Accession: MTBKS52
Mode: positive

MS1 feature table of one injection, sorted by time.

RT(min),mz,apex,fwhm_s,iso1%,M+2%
15.49,569.573,2.2e1,5,-,-
15.49,229.140,2.1e1,8,-,-
15.50,568.577,4.7e1,4,-,-
15.50,512.511,4.1e1,17,-,-
15.50,551.537,2.8e1,10,-,-
15.50,659.631,2.6e1,4,-,-
15.50,615.561,2.2e1,7,-,-
15.50,117.958,2.1e1,11,-,-
15.50,273.169,1.8e1,8,-,-
15.51,245.880,4.2e1,9,-,-
15.51,574.530,3.9e1,13,-,-
15.51,498.495,2.8e1,5,-,-
15.51,101.009,2.7e1,13,-,-
15.51,617.580,2.6e1,4,-,-
15.51,609.598,2.3e1,5,-,-
15.51,463.296,2.0e1,4,-,-
15.52,441.312,6.2e1,3,-,-
15.52,538.523,6.1e1,3,-,-
15.52,540.542,5.8e1,19,-,-
15.52,508.265,5.4e1,4,-,-
15.52,334.311,4.5e1,3,-,-
15.52,427.293,3.0e1,8,-,-
15.52,611.624,2.1e1,6,-,-
15.52,583.593,2.1e1,4,-,-
15.52,103.954,1.9e1,10,-,-
15.52,314.267,1.8e1,5,-,-
15.52,449.263,1.7e1,12,-,-
15.53,165.988,3.9e1,7,-,-
15.53,223.985,3.3e1,4,-,-
15.53,692.677,1.9e1,4,-,-
15.53,507.464,1.8e1,7,-,-
15.53,508.472,3.8e1,6,-,-
15.53,549.515,3.4e1,10,-,-
15.53,142.986,3.3e1,5,-,-
15.53,586.525,3.2e1,10,-,-
15.53,652.658,2.9e1,9,-,-
15.53,715.190,1.7e1,4,-,-
15.54,658.619,3.0e1,6,-,-
15.54,492.449,1.8e1,9,-,-
15.55,616.570,4.2e1,17,-,-
15.55,546.486,3.3e1,7,-,-
15.55,677.669,2.3e1,5,-,-
15.55,470.467,2.2e1,5,-,-
15.56,582.586,4.6e1,25,-,-
15.56,145.954,4.2e1,5,-,-
15.56,672.629,3.5e1,16,-,-
15.56,633.599,2.9e1,7,-,-
15.56,575.521,2.5e1,8,-,-
15.56,413.277,2.5e1,5,-,-
15.56,730.703,1.9e1,9,-,-
15.57,550.533,6.1e1,5,-,-
15.57,604.571,5.5e1,14,-,-
15.57,630.592,3.6e1,12,-,-
15.57,525.512,3.3e1,5,-,-
15.57,539.536,3.2e1,4,-,-
15.57,498.502,3.2e1,3,-,-
15.57,480.446,2.6e1,3,-,-
15.57,631.596,2.4e1,7,-,-
15.57,647.618,2.0e1,3,-,-
15.57,471.332,1.8e1,5,-,-
15.58,522.500,5.6e1,23,-,-
15.58,524.511,5.1e1,26,-,-
15.58,565.549,3.7e1,9,-,-
15.58,618.413,3.4e1,7,-,-
15.59,580.567,6.4e1,3,58,-
15.59,594.588,4.8e1,2,-,-
15.59,650.652,3.3e1,3,-,-
15.59,600.550,3.1e1,5,-,-
15.59,572.513,2.8e1,8,-,-
15.59,584.507,2.1e1,8,-,-
15.59,643.582,1.8e1,13,-,-
15.59,687.640,1.7e1,5,-,-
15.59,599.400,7.5e1,6,-,-
15.59,604.581,5.8e1,4,-,-
15.59,596.603,5.0e1,6,-,-
15.59,618.426,3.6e1,3,-,-
15.59,537.513,3.3e1,9,-,-
15.59,612.633,2.2e1,3,-,-
15.59,515.356,2.2e1,4,-,-
15.59,542.546,1.9e1,5,-,-
15.60,662.654,5.1e1,14,-,-
15.60,664.671,3.7e1,12,-,-
15.60,145.952,3.5e1,3,-,-
15.60,617.578,3.0e1,4,-,-
15.60,645.612,2.9e1,8,-,-
15.60,556.561,2.8e1,5,-,-
15.60,467.268,2.5e1,4,-,-
15.60,649.401,2.4e1,3,-,-
15.60,533.473,2.3e1,4,-,-
15.61,564.546,7.0e1,13,-,-
15.61,548.514,5.8e1,7,-,-
15.61,508.480,4.5e1,13,-,-
15.61,638.649,4.3e1,13,-,-
15.61,676.661,3.8e1,6,-,-
15.61,615.549,2.6e1,8,-,-
15.61,963.592,2.5e1,5,71,-
15.61,720.687,2.2e1,5,-,-
15.61,684.629,2.1e1,4,-,-
15.62,624.635,5.2e1,20,-,-
15.62,610.612,4.9e1,17,-,-
15.62,546.496,3.7e1,33,-,-
15.62,567.566,3.5e1,5,-,-
15.62,284.908,2.8e1,3,-,-
15.62,633.613,2.7e1,5,-,-
15.63,165.992,3.5e1,9,-,-
15.64,636.633,5.2e1,4,-,-
15.64,660.631,4.4e1,11,51,-
15.64,623.622,3.4e1,12,-,-
15.64,223.992,3.4e1,5,24,-
15.64,645.600,2.9e1,5,-,-
15.64,583.582,2.6e1,6,-,-
15.64,532.470,2.3e1,4,-,-
15.64,561.506,1.9e1,8,-,-
15.64,563.524,3.2e1,2,-,-
15.64,714.691,2.1e1,4,-,-
15.64,691.674,1.9e1,4,-,-
15.65,145.956,4.1e1,20,-,-
15.65,555.568,2.8e1,6,-,-
15.66,574.524,4.9e1,19,-,-
15.66,486.254,2.6e1,9,-,-
15.66,667.677,1.7e1,5,-,-
15.67,594.583,7.0e1,3,-,-
15.67,406.324,5.1e1,9,-,-
15.67,600.541,3.8e1,7,-,-
15.67,688.667,3.0e1,12,-,-
15.67,702.678,2.9e1,15,-,-
15.67,637.635,2.5e1,4,-,-
15.67,700.677,2.0e1,3,-,-
15.67,100.956,1.9e1,5,-,-
15.67,689.678,1.9e1,5,-,-
15.67,611.511,1.8e1,5,-,-
15.68,664.658,3.8e1,5,-,-
15.68,644.601,3.5e1,9,-,-
15.68,531.403,3.3e1,4,-,-
15.68,520.486,3.0e1,3,-,-
15.68,649.626,2.9e1,9,-,-
15.68,668.598,1.9e1,5,-,-
15.68,527.539,1.8e1,5,-,-
15.68,453.779,1.7e1,3,-,-
15.69,646.617,5.1e1,17,-,-
15.69,534.497,4.6e1,22,55,-
15.69,510.495,4.4e1,15,-,-
15.69,678.681,3.8e1,11,-,-
15.69,284.908,2.2e1,2,-,-
15.69,138.982,2.1e1,5,-,-
15.70,576.539,7.4e1,14,-,-
15.70,141.980,6.3e1,7,-,-
15.70,338.340,5.3e1,5,-,-
15.70,526.528,4.4e1,14,-,-
15.70,621.606,3.6e1,8,-,-
15.70,656.611,3.1e1,3,-,-
15.70,532.484,2.4e1,5,-,-
15.70,670.631,2.4e1,3,-,-
15.70,911.523,2.3e1,5,-,-
15.70,556.580,2.0e1,4,-,-
15.70,1005.540,1.8e1,4,-,-
15.70,102.129,1.8e1,20,-,-
15.70,521.484,1.7e1,5,-,-
15.70,655.580,1.7e1,8,-,-
15.70,610.624,3.9e1,4,-,-
15.70,146.978,3.6e1,17,-,-
15.70,223.987,3.1e1,8,-,-
15.70,617.421,2.9e1,3,-,-
15.70,427.297,2.9e1,9,-,-
15.70,441.292,2.7e1,4,-,-
15.70,558.490,2.2e1,4,-,-
15.70,559.492,1.7e1,6,-,-
15.71,592.571,7.8e1,15,-,-
15.71,628.584,3.9e1,10,-,-
15.71,675.658,2.3e1,7,-,-
15.72,143.960,7.9e1,25,-,-
15.72,608.607,6.4e1,19,-,-
15.72,610.611,5.2e1,5,-,-
15.72,686.648,4.4e1,14,-,-
15.72,609.616,4.1e1,5,-,-
15.72,623.617,4.1e1,2,-,-
15.72,678.678,3.9e1,3,-,-
15.72,520.476,3.8e1,5,-,-
15.72,539.534,3.7e1,10,-,-
15.72,692.699,3.2e1,6,-,-
15.72,706.707,3.1e1,2,-,-
15.72,651.660,2.9e1,8,-,-
15.72,631.597,2.7e1,4,-,-
15.72,586.514,2.6e1,4,-,-
15.73,536.512,5.9e1,17,-,-
15.73,565.541,4.4e1,11,-,-
15.73,551.526,4.2e1,24,-,-
15.73,698.647,2.3e1,6,-,-
15.73,527.528,2.1e1,4,-,-
15.73,544.479,2.0e1,6,-,-
15.73,301.147,1.8e1,3,-,-
15.74,141.984,5.5e1,10,-,-
15.74,635.626,4.3e1,25,-,-
15.74,510.499,4.2e1,6,-,-
15.74,658.624,4.1e1,12,-,-
15.74,496.480,3.8e1,16,-,-
15.74,704.694,3.7e1,9,-,-
15.74,666.687,3.1e1,2,-,-
15.74,549.514,2.9e1,4,-,-
15.74,521.470,1.7e1,5,-,-
15.75,522.493,4.2e1,6,-,-
15.75,573.396,3.1e1,6,-,-
15.75,525.522,2.2e1,5,-,-
15.75,600.407,1.9e1,6,-,-
15.75,602.546,5.2e1,5,-,-
15.75,650.656,4.9e1,10,-,-
15.75,553.542,4.1e1,7,-,-
15.75,645.599,3.8e1,8,-,-
15.76,550.525,6.9e1,7,-,-
15.76,622.619,6.4e1,22,56,-
15.76,633.598,4.1e1,9,-,-
15.76,601.538,3.6e1,18,-,-
15.76,621.612,3.3e1,6,-,-
15.76,505.244,2.3e1,4,-,-
15.76,696.636,2.0e1,5,-,-
15.77,579.558,4.2e1,16,-,-
15.77,670.615,3.6e1,6,-,-
15.77,570.467,2.8e1,4,-,-
15.77,665.671,2.7e1,4,-,-
15.77,587.520,2.3e1,5,-,-
15.77,470.468,1.9e1,7,-,-
15.78,604.569,6.5e1,4,-,-
15.78,354.186,6.1e1,3,-,-
15.78,588.547,4.6e1,7,-,-
15.78,485.342,4.5e1,5,-,-
15.78,674.649,3.9e1,14,61,-
15.78,520.482,3.8e1,14,-,-
15.78,672.639,3.7e1,7,-,-
15.78,555.562,3.3e1,31,-,-
15.78,656.602,3.2e1,5,-,-
15.78,678.690,3.0e1,4,-,-
15.78,558.507,2.7e1,7,-,-
15.78,712.656,1.7e1,4,-,-
15.79,396.222,5.4e1,4,-,-
15.79,354.193,5.2e1,5,-,-
15.79,932.632,4.2e1,3,-,-
15.79,581.580,3.9e1,8,-,-
15.79,976.572,2.8e1,3,-,-
15.79,629.568,2.6e1,21,-,-
15.79,927.239,2.4e1,8,-,-
15.79,115.966,2.3e1,12,-,-
15.79,284.913,2.2e1,7,-,-
15.79,471.324,2.1e1,5,-,-
15.79,717.681,1.6e1,6,-,-
15.80,594.592,7.7e1,11,-,-
15.80,646.622,6.9e1,8,40,-
15.80,604.577,6.8e1,5,-,-
15.80,144.982,6.1e1,35,-,-
15.80,607.590,4.4e1,13,-,-
15.80,579.569,4.4e1,4,-,-
15.80,939.595,4.4e1,3,-,-
15.80,614.560,3.6e1,8,-,-
15.80,356.186,2.9e1,5,-,-
15.80,715.189,2.2e1,8,-,-
15.80,101.506,2.0e1,6,-,-
15.80,449.142,1.7e1,4,-,-
15.81,582.588,5.7e1,11,-,-
15.81,512.508,4.2e1,6,-,-
15.81,471.246,3.9e1,16,-,-
15.81,637.634,3.6e1,6,-,-
15.81,528.540,2.8e1,5,-,-
15.81,694.674,2.7e1,5,-,-
15.81,682.640,2.0e1,4,-,-
15.81,596.600,6.1e1,12,-,-
15.81,593.577,4.7e1,7,-,-
15.81,619.580,3.7e1,6,-,-
15.81,615.557,3.1e1,17,-,-
15.81,518.461,2.7e1,4,-,-
15.81,570.596,2.5e1,8,-,-
15.81,654.580,2.3e1,7,-,-
15.81,523.492,2.2e1,4,-,-
15.81,507.469,1.9e1,9,-,-
15.81,301.140,1.8e1,5,-,-
15.82,618.589,7.4e1,36,-,-
15.82,632.604,6.4e1,39,-,-
15.82,610.619,5.9e1,6,-,-
15.82,512.516,3.8e1,6,-,-
15.82,556.567,3.7e1,9,-,-
15.82,563.527,3.2e1,12,-,-
15.82,1167.659,2.4e1,10,-,-
15.82,492.456,2.1e1,14,-,-
15.82,685.621,1.9e1,8,-,-
15.83,662.650,5.4e1,19,-,-
15.83,560.511,5.1e1,27,54,-
15.83,652.651,4.8e1,4,-,-
15.83,638.655,4.4e1,6,-,-
15.83,658.616,4.2e1,7,-,-
15.83,714.685,2.6e1,6,-,-
15.83,419.312,1.8e1,2,-,-
15.84,632.612,5.4e1,5,-,-
15.84,650.646,5.3e1,6,-,-
15.84,678.673,4.3e1,7,-,-
15.84,539.527,3.1e1,4,-,-
15.84,583.588,3.0e1,6,-,-
15.84,584.607,2.4e1,6,-,-
15.84,782.556,2.3e1,5,71,-
15.84,615.396,1.7e1,8,-,-
15.85,562.530,5.8e1,6,-,-
15.85,140.992,5.0e1,7,-,-
15.85,665.660,3.0e1,3,-,-
15.85,245.876,2.4e1,6,-,-
15.85,559.493,1.8e1,8,-,-
15.85,511.504,1.8e1,3,-,-
15.85,728.672,1.8e1,6,-,-
15.85,101.007,1.7e1,10,-,-
15.86,711.454,6.3e1,5,-,-
15.86,630.588,5.4e1,14,-,-
15.86,637.644,3.4e1,3,-,-
15.86,647.609,3.1e1,5,-,-
15.86,569.578,3.1e1,7,-,-
15.86,575.523,2.6e1,6,-,-
15.86,518.471,2.5e1,5,-,-
15.86,482.464,2.3e1,5,-,-
15.86,485.335,5.0e1,5,-,-
15.86,600.410,3.2e1,6,-,-
15.86,661.635,2.5e1,9,-,-
15.86,689.668,2.2e1,4,-,-
15.87,576.547,6.3e1,8,-,-
15.87,526.522,4.8e1,6,-,-
15.87,672.628,3.6e1,6,-,-
15.87,712.470,3.0e1,6,-,-
15.88,550.531,7.4e1,12,53,-
15.88,633.597,4.0e1,3,-,-
15.88,617.414,3.9e1,5,-,-
15.88,586.528,3.4e1,8,-,-
15.88,670.624,2.3e1,4,-,-
15.88,508.275,2.2e1,5,-,-
15.89,648.633,7.3e1,40,-,-
15.89,604.568,6.7e1,7,-,-
15.89,538.529,6.6e1,26,-,-
15.89,593.570,4.5e1,6,-,-
15.89,560.507,4.2e1,7,-,-
15.89,690.682,4.1e1,9,-,-
15.89,542.559,3.0e1,12,-,-
15.89,698.637,2.3e1,3,-,-
15.89,701.651,2.1e1,4,-,-
15.89,103.957,2.1e1,31,-,-
15.89,633.396,1.8e1,5,-,-
15.90,616.565,5.7e1,3,-,-
15.90,595.589,4.3e1,23,-,-
15.90,380.209,4.2e1,3,-,-
15.90,651.658,3.4e1,10,-,-
15.90,537.516,3.4e1,15,-,-
15.90,675.649,3.3e1,5,-,-
15.90,558.488,2.8e1,5,-,-
15.90,714.669,2.6e1,8,-,-
15.91,644.601,4.8e1,6,59,-
15.91,660.633,4.6e1,8,-,-
15.91,567.556,4.2e1,2,-,-
15.91,141.984,4.1e1,7,-,-
15.91,549.506,3.6e1,8,-,-
15.91,506.468,2.7e1,8,-,-
15.91,626.649,2.5e1,4,-,-
15.91,737.470,2.4e1,5,-,-
15.92,524.511,5.7e1,31,-,-
15.92,646.631,5.7e1,3,-,-
15.92,605.567,4.9e1,6,-,-
15.92,596.607,4.9e1,5,-,-
15.92,600.539,3.9e1,3,-,-
15.92,494.460,2.8e1,6,-,-
15.92,510.497,4.1e1,3,-,-
15.92,140.995,3.9e1,11,-,-
15.92,642.579,3.9e1,3,-,-
15.92,700.676,2.6e1,4,-,-
15.92,223.986,2.5e1,10,-,-
15.92,927.243,2.4e1,5,-,-
15.92,691.679,2.2e1,7,-,-
15.93,548.515,5.0e1,4,-,-
15.93,565.546,4.7e1,13,-,-
15.93,674.647,4.0e1,10,-,-
15.93,215.125,2.4e1,11,-,-
15.93,684.639,2.4e1,14,-,-
15.93,436.365,2.2e1,5,-,-
15.93,712.662,2.0e1,7,-,-
15.94,636.628,6.8e1,18,55,-
15.94,602.557,5.8e1,25,-,-
15.94,668.592,2.0e1,3,-,-
15.94,514.534,1.8e1,4,-,-
15.95,664.662,5.7e1,13,44,-
15.95,512.505,4.6e1,8,-,-
15.95,649.639,3.3e1,4,-,-
15.95,508.484,3.1e1,5,-,-
15.95,572.502,2.9e1,9,-,-
15.95,625.637,2.7e1,5,-,-
15.95,229.142,2.2e1,8,-,-
15.96,633.616,5.4e1,3,-,-
15.96,593.576,5.2e1,33,-,-
15.96,651.646,3.5e1,6,-,-
15.96,611.490,3.3e1,5,-,-
15.96,686.641,3.1e1,5,-,-
15.96,643.581,2.6e1,11,-,-
15.96,313.265,2.1e1,3,-,-
15.97,576.541,6.5e1,23,-,-
15.97,574.527,4.7e1,36,-,-
15.97,567.557,4.3e1,22,-,-
15.97,671.609,2.0e1,3,-,-
15.97,590.558,7.4e1,60,-,-
15.97,610.613,6.1e1,6,-,-
15.97,686.650,3.2e1,5,-,-
15.97,730.693,2.6e1,5,-,-
